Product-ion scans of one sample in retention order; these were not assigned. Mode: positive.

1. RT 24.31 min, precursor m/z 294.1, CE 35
130.1 70, 188.1 55, 247.2 275, 248.1 337, 249.1 102, 275.1 999, 276.2 926, 277.1 118

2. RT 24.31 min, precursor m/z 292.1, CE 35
246.1 270, 274.1 999

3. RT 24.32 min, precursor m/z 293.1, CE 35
188.1 40, 247.2 269, 275.1 999

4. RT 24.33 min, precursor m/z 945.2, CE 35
271.2 149, 323.1 123, 447.2 116, 499.1 110, 769.0 999, 926.4 59

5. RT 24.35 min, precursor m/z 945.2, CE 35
271.1 110, 323.1 87, 447.2 86, 499.0 73, 769.0 999

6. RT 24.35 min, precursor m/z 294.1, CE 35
188.1 42, 248.1 264, 249.1 67, 276.1 999

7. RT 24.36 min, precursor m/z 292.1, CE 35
188.2 43, 246.1 293, 247.2 48, 274.2 999, 282.6 43

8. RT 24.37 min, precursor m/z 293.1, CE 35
247.1 284, 275.1 999

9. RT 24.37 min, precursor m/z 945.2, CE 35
271.3 170, 272.2 53, 323.1 67, 447.2 73, 448.2 99, 498.9 143, 499.8 109, 724.9 73, 769.3 817, 770.2 999, 779.4 71, 790.0 63, 863.4 55, 883.4 72, 900.5 43, 901.5 56, 913.4 109, 927.4 103

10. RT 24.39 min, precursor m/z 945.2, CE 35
271.2 122, 323.1 93, 447.1 80, 499.1 64, 769.1 999

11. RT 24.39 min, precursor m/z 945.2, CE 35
271.1 108, 272.1 81, 324.3 62, 447.2 108, 448.2 65, 499.2 152, 731.0 61, 769.2 464, 770.1 999, 780.3 42, 854.6 42, 883.8 42, 901.7 116, 913.4 41, 914.5 109, 927.2 108, 928.0 233, 930.9 49

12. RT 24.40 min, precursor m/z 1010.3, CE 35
301.2 168, 557.5 107, 558.4 140, 723.4 76, 727.3 122, 728.5 137, 729.5 64, 733.4 404, 734.4 112, 830.3 241, 831.1 277, 832.0 78, 835.4 999, 836.4 301, 967.9 99, 979.4 156, 993.2 110, 994.6 71

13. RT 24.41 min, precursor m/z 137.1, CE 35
81.1 43, 90.0 999, 95.1 65, 109.1 41, 118.9 41, 120.1 56

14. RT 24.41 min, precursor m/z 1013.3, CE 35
301.1 152, 558.2 176, 637.6 137, 729.5 163, 730.3 179, 731.5 193, 733.3 122, 734.4 349, 735.5 221, 831.0 999, 832.2 539, 832.9 140, 836.3 679, 837.1 145, 932.7 163, 980.2 198, 994.4 236, 995.3 221

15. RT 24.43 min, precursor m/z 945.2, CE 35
271.2 116, 323.1 96, 447.2 94, 499.0 81, 769.1 999, 770.2 52

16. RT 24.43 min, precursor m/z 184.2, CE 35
111.1 52, 112.1 85, 126.1 689, 127.1 650, 128.1 148, 141.1 999, 142.1 655, 143.1 76, 145.1 50, 153.1 85, 156.2 144, 157.2 77, 165.3 57, 168.1 141, 169.2 129, 174.0 64, 175.0 60, 176.6 60

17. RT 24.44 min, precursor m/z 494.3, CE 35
185.2 46, 186.3 55, 271.2 144, 293.1 51, 294.1 49, 295.2 76, 296.2 41, 297.0 60, 353.3 50, 431.2 41, 448.5 43, 449.4 117, 450.3 77, 462.5 84, 469.5 45, 476.2 999, 477.2 77, 478.0 63

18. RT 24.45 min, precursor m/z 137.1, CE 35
90.0 999, 95.0 71, 118.9 48, 120.1 72

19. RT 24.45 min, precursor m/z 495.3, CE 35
271.1 71, 294.2 56, 295.3 74, 296.1 61, 450.3 139, 475.8 46, 477.3 999

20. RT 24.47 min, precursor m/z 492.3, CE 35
184.2 195, 185.2 299, 186.2 335, 187.3 119, 203.2 165, 204.2 142, 271.1 354, 294.2 108, 295.2 164, 296.2 149, 448.3 180, 449.3 174, 450.3 155, 458.2 152, 474.4 501, 475.3 930, 476.2 999, 477.2 518

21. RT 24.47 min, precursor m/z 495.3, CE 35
185.2 45, 186.3 85, 187.4 50, 204.3 98, 271.3 64, 294.2 65, 295.2 151, 296.3 86, 297.2 83, 361.1 53, 362.3 86, 450.3 183, 451.5 77, 463.4 87, 477.3 999, 486.0 55

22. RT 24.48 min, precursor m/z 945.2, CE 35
271.2 147, 323.1 131, 447.1 93, 499.1 74, 769.2 999, 898.2 44, 900.5 77, 909.4 44, 911.0 45, 926.1 82

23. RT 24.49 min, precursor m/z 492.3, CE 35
171.3 134, 184.2 80, 185.3 199, 186.3 96, 202.1 75, 203.2 72, 271.1 297, 272.1 94, 294.2 85, 295.2 145, 296.2 109, 297.3 72, 447.3 92, 448.4 174, 457.2 77, 475.2 999, 476.9 81, 483.8 77

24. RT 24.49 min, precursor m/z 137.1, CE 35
81.1 48, 90.0 999, 95.1 67, 119.0 49, 120.1 68

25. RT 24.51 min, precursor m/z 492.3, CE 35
183.4 183, 184.3 634, 185.2 999, 186.2 788, 187.2 292, 202.3 417, 203.2 668, 204.2 463, 205.2 137, 271.1 175, 293.2 134, 294.2 248, 295.2 351, 296.2 250, 297.2 164, 475.3 421, 476.3 416, 477.3 177

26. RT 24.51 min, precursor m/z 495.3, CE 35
185.3 344, 186.3 999, 187.2 702, 203.2 333, 204.2 478, 205.2 419, 271.2 157, 293.3 206, 294.2 466, 295.2 769, 296.2 756, 297.2 355, 431.0 139, 449.6 231, 450.4 339, 451.4 131, 476.3 138, 477.3 911

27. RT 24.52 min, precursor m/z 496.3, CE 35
186.2 388, 187.2 512, 188.3 151, 204.2 249, 205.2 402, 206.2 123, 271.2 91, 293.2 296, 294.1 501, 295.2 999, 296.2 903, 297.2 431, 298.2 166, 362.2 104, 451.5 407, 452.5 111, 478.2 842, 479.2 110

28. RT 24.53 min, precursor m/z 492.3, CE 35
171.2 230, 183.2 208, 184.2 835, 185.2 977, 186.3 542, 202.1 475, 203.2 587, 204.3 433, 271.4 242, 292.2 200, 293.4 504, 294.1 657, 295.1 879, 296.1 999, 297.3 418, 448.4 398, 474.6 272, 475.3 810

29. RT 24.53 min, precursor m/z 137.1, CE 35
90.0 999, 95.0 62, 119.0 42, 120.0 66

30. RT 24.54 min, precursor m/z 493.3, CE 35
142.3 57, 184.3 247, 185.2 816, 186.2 999, 187.2 450, 188.2 95, 202.1 134, 203.1 488, 204.2 579, 205.2 336, 206.2 52, 293.2 116, 294.1 207, 295.2 287, 296.1 239, 297.1 161, 476.0 93, 477.1 75

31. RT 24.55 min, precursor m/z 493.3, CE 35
184.2 265, 185.2 745, 186.3 762, 187.3 299, 202.2 228, 203.2 496, 204.2 410, 205.2 163, 292.2 182, 293.2 511, 294.1 979, 295.1 999, 296.2 943, 297.3 566, 298.3 229, 449.4 330, 475.6 170, 476.4 333

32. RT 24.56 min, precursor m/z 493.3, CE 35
171.1 132, 183.3 152, 184.3 327, 185.3 396, 186.3 246, 202.3 242, 203.2 266, 204.3 128, 292.2 184, 293.2 465, 294.1 944, 295.2 878, 296.2 999, 297.2 438, 298.2 178, 447.3 126, 448.3 179, 475.4 216

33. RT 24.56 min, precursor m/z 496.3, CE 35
185.3 73, 186.3 188, 187.2 219, 188.3 57, 204.2 179, 205.2 137, 206.2 67, 292.3 86, 293.1 245, 294.1 675, 295.1 999, 296.2 899, 297.2 469, 298.2 121, 450.2 104, 451.3 172, 477.4 127, 478.4 149

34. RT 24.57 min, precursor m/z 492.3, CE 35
171.2 156, 183.3 213, 184.2 426, 185.2 281, 186.3 169, 201.1 198, 202.2 250, 203.2 242, 291.2 204, 292.1 225, 293.2 432, 294.1 690, 295.1 999, 296.1 894, 297.2 489, 447.3 375, 473.6 104, 474.4 287

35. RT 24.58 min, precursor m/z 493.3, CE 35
184.3 236, 185.2 736, 186.2 999, 187.3 496, 188.2 82, 202.4 130, 203.2 498, 204.2 630, 205.2 301, 206.2 59, 292.2 49, 293.2 81, 294.2 161, 295.2 244, 296.2 215, 297.2 112, 476.4 51, 477.5 49

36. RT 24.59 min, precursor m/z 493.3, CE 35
184.2 304, 185.2 552, 186.3 639, 187.4 181, 202.2 153, 203.2 326, 204.2 473, 291.2 123, 292.2 223, 293.2 461, 294.1 732, 295.2 860, 296.2 999, 297.2 593, 298.1 217, 449.3 221, 475.5 141, 476.3 259

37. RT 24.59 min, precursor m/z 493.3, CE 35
183.2 151, 184.2 355, 185.2 454, 186.2 184, 202.1 245, 203.2 238, 204.2 176, 292.2 190, 293.1 438, 294.1 881, 295.2 999, 296.2 775, 297.3 449, 298.3 159, 447.1 167, 448.3 188, 449.5 122, 475.3 199

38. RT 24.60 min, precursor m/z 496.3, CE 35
185.3 80, 186.3 327, 187.3 363, 188.3 61, 204.2 182, 205.2 232, 292.2 86, 293.2 302, 294.1 753, 295.1 999, 296.1 908, 297.2 596, 298.3 132, 450.6 134, 451.4 206, 477.2 100, 478.3 216, 486.6 61

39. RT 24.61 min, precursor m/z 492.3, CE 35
171.2 126, 183.2 273, 184.2 544, 185.2 406, 186.4 205, 201.3 230, 202.2 451, 203.3 242, 271.2 255, 292.2 352, 293.2 432, 294.2 835, 295.1 999, 296.1 743, 297.2 342, 446.2 147, 447.3 361, 474.3 633

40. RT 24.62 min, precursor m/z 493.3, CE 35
141.2 54, 142.3 60, 184.3 192, 185.2 668, 186.2 999, 187.2 558, 188.2 72, 202.1 126, 203.2 522, 204.2 599, 205.2 275, 293.3 95, 294.1 131, 295.1 254, 296.1 169, 297.2 108, 476.2 91, 477.2 85

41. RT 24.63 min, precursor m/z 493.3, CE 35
184.2 434, 185.2 861, 186.2 908, 187.2 364, 202.2 309, 203.1 509, 204.2 571, 205.2 204, 292.3 203, 293.2 353, 294.2 590, 295.1 635, 296.2 999, 297.2 512, 448.2 199, 449.4 377, 475.6 194, 476.3 427

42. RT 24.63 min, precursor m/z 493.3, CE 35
183.2 220, 184.2 746, 185.2 999, 186.2 561, 187.2 268, 202.2 523, 203.2 680, 204.2 273, 271.2 285, 293.2 327, 294.2 439, 295.2 859, 296.1 649, 297.1 396, 447.2 224, 448.4 390, 474.4 225, 475.3 563

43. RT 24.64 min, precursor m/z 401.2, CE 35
132.1 106, 133.2 96, 224.2 94, 225.2 246, 226.3 107, 238.1 292, 239.0 388, 240.1 168, 243.2 90, 256.1 180, 257.1 218, 331.2 83, 332.2 131, 349.1 759, 350.1 999, 357.2 113, 367.0 181, 368.0 171

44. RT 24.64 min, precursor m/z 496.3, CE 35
186.3 772, 187.2 853, 188.3 284, 204.3 573, 205.3 637, 206.3 155, 271.1 167, 294.3 616, 295.2 849, 296.2 999, 297.2 570, 298.2 225, 451.4 506, 452.4 160, 460.6 286, 477.4 168, 478.3 973, 487.0 171

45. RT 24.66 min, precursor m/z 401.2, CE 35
132.1 160, 133.1 167, 224.2 171, 225.3 186, 226.2 188, 238.2 356, 239.1 553, 240.1 296, 256.1 228, 257.0 273, 348.3 165, 349.3 999, 350.2 814, 351.2 462, 357.2 192, 367.1 365, 384.1 289, 385.1 376

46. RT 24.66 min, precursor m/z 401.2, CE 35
132.0 70, 224.2 160, 225.3 106, 237.1 113, 238.0 283, 239.0 230, 255.1 87, 256.1 144, 257.1 117, 331.2 128, 339.2 129, 348.1 309, 349.2 999, 357.3 218, 366.1 108, 367.1 144, 370.1 112, 384.2 182

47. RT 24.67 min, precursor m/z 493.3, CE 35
185.3 337, 186.3 665, 187.3 408, 203.2 191, 204.1 290, 205.2 188, 271.2 193, 272.1 143, 293.2 175, 294.2 290, 295.2 232, 296.2 189, 297.1 108, 450.3 384, 451.4 210, 459.0 117, 476.7 196, 477.4 999

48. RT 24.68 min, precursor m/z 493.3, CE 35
184.1 267, 185.3 628, 186.3 568, 187.3 285, 202.3 229, 203.1 370, 204.2 334, 271.1 383, 272.2 168, 294.2 167, 295.2 277, 297.2 170, 353.3 242, 449.0 352, 449.8 304, 476.1 999, 477.0 350, 485.2 179

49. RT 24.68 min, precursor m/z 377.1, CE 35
345.1 999

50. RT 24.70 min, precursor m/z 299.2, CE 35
246.2 42, 247.2 63, 255.2 48, 264.2 795, 265.1 999, 266.1 158, 282.0 400, 283.1 485, 284.2 79

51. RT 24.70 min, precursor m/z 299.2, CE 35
246.2 80, 255.1 109, 264.2 999, 282.0 610

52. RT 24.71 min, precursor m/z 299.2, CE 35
245.2 87, 263.2 999, 281.1 586

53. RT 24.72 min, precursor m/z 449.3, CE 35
142.2 42, 143.2 73, 144.2 109, 145.1 63, 283.2 52, 284.2 90, 291.3 69, 327.1 106, 328.1 97, 380.2 111, 398.2 480, 406.3 209, 407.3 95, 415.5 175, 416.2 999, 433.2 440, 441.7 41

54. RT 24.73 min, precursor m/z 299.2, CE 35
246.2 47, 247.2 75, 255.1 80, 264.1 752, 265.2 999, 266.3 164, 282.1 427, 283.1 463, 284.1 110

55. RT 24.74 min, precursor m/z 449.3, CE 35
143.2 144, 144.1 91, 146.2 47, 283.2 60, 284.1 51, 292.3 50, 327.1 70, 328.2 93, 380.3 131, 388.2 94, 397.4 57, 398.2 384, 406.4 276, 407.4 134, 415.7 324, 416.3 999, 433.3 406, 441.9 62

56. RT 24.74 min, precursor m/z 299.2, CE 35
246.3 70, 255.0 182, 264.2 999, 282.1 621

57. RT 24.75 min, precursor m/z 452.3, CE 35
143.1 86, 144.0 95, 145.2 73, 284.2 105, 285.2 72, 293.3 81, 309.9 56, 328.1 83, 329.0 73, 381.3 101, 389.3 79, 399.3 457, 407.3 508, 408.4 245, 416.5 345, 417.2 999, 434.3 359, 435.2 49

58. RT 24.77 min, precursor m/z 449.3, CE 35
143.2 145, 144.2 133, 145.2 105, 284.1 120, 327.1 157, 328.1 131, 380.2 118, 397.1 406, 398.2 384, 405.2 106, 406.2 113, 407.3 149, 414.3 109, 415.1 999, 416.2 935, 432.3 235, 433.3 250, 434.3 102

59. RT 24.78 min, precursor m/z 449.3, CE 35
143.2 95, 144.2 111, 145.2 104, 282.1 172, 283.2 172, 284.2 108, 327.2 90, 369.0 126, 379.3 137, 387.2 142, 397.3 438, 405.4 293, 406.4 119, 414.5 357, 415.3 999, 432.3 709, 433.1 87, 440.7 182

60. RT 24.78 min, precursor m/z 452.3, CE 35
144.3 77, 145.2 53, 270.2 89, 271.2 170, 272.1 111, 284.2 250, 285.2 132, 328.0 80, 329.1 74, 363.5 56, 389.2 90, 399.2 363, 407.3 292, 408.4 173, 417.0 999, 434.3 639, 436.2 82, 443.6 67

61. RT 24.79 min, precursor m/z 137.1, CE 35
89.9 999, 95.0 65, 119.9 65

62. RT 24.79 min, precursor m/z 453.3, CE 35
144.1 75, 145.1 97, 271.2 362, 272.1 214, 273.2 336, 275.5 78, 285.3 262, 294.2 90, 365.1 71, 366.3 129, 382.1 82, 390.5 77, 400.1 375, 408.3 793, 409.4 330, 418.0 931, 421.2 118, 435.3 999

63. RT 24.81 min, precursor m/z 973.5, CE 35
533.4 999, 665.3 497, 694.9 49, 811.2 77, 827.1 169

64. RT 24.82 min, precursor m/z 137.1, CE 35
90.0 999, 95.1 67, 119.0 59, 119.9 67

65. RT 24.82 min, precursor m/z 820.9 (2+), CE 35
549.6 410, 550.3 555, 551.1 999, 552.1 288, 560.3 131, 729.3 173, 777.4 120, 804.3 138, 1081.4 205, 1082.4 751, 1083.5 779, 1084.6 596, 1085.5 311, 1086.3 213, 1217.8 133, 1219.5 260, 1220.5 362, 1221.6 272

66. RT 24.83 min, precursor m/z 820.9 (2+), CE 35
549.7 471, 550.7 999, 551.7 213, 559.6 123, 636.4 97, 663.2 86, 664.4 151, 729.2 149, 777.5 99, 804.2 143, 1081.5 333, 1082.8 753, 1083.7 363, 1084.5 353, 1085.5 207, 1218.5 248, 1219.5 371, 1220.5 214

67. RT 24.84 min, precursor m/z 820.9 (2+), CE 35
539.4 102, 540.3 166, 550.5 999, 551.5 663, 552.5 201, 560.0 96, 730.3 94, 805.1 149, 1082.4 200, 1083.5 400, 1084.5 666, 1085.5 573, 1086.4 337, 1087.5 95, 1219.6 141, 1220.5 308, 1221.6 248, 1222.5 206

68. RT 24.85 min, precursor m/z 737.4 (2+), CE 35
399.1 170, 465.6 230, 466.5 830, 467.5 999, 468.5 540, 476.0 285, 477.1 231, 705.2 157, 706.4 163, 914.5 176, 915.5 307, 916.6 312, 917.5 373, 918.5 279, 919.5 196, 1052.5 215, 1053.6 331, 1054.6 202

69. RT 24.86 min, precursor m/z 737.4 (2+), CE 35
399.1 100, 466.1 348, 467.1 999, 467.8 462, 468.5 394, 476.0 190, 477.0 215, 870.5 104, 915.6 180, 916.6 359, 917.6 348, 918.6 307, 919.5 165, 1051.5 103, 1052.5 212, 1053.6 281, 1054.6 180, 1055.5 121

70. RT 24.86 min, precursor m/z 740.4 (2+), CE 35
399.6 125, 466.6 316, 467.5 999, 468.5 534, 476.2 164, 477.1 202, 707.4 85, 870.5 80, 915.5 86, 916.5 209, 917.6 327, 918.6 308, 919.6 174, 1052.5 105, 1053.5 223, 1054.5 227, 1055.6 171, 1056.5 100

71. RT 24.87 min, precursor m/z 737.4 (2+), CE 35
398.5 136, 465.0 133, 466.1 599, 467.0 999, 468.0 446, 475.0 175, 476.1 259, 476.9 118, 705.5 115, 914.7 299, 915.6 290, 916.5 290, 917.5 217, 918.5 150, 1050.5 131, 1051.5 229, 1052.5 247, 1053.4 177

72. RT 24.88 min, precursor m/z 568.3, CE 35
295.3 91, 378.4 103, 401.5 91, 403.4 116, 490.2 99, 504.4 138, 505.4 103, 507.2 142, 512.3 119, 517.8 119, 523.4 229, 535.2 999, 536.5 680, 544.0 134, 550.2 780, 551.3 166, 559.2 367, 560.2 95

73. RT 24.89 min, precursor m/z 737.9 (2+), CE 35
399.1 98, 399.9 95, 466.4 790, 467.5 999, 468.3 287, 469.0 264, 476.1 238, 476.9 190, 915.5 142, 916.6 282, 917.5 308, 918.5 248, 919.5 180, 1051.7 120, 1052.5 171, 1053.6 194, 1054.5 186, 1055.5 137

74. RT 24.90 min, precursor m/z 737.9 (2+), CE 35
398.1 95, 399.1 122, 465.6 270, 466.5 999, 467.5 808, 468.4 194, 475.5 224, 476.5 187, 913.5 103, 914.6 202, 915.6 349, 916.6 388, 917.6 221, 918.6 143, 1050.5 145, 1051.5 260, 1052.5 237, 1053.5 145

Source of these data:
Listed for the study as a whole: Medicago truncatula, blank sample
Instrument: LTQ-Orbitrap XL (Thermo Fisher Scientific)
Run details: treatment: 13C-labeled; organism: Medicago truncatula; tissue: shoot; cultivar: Jemalong A17
Data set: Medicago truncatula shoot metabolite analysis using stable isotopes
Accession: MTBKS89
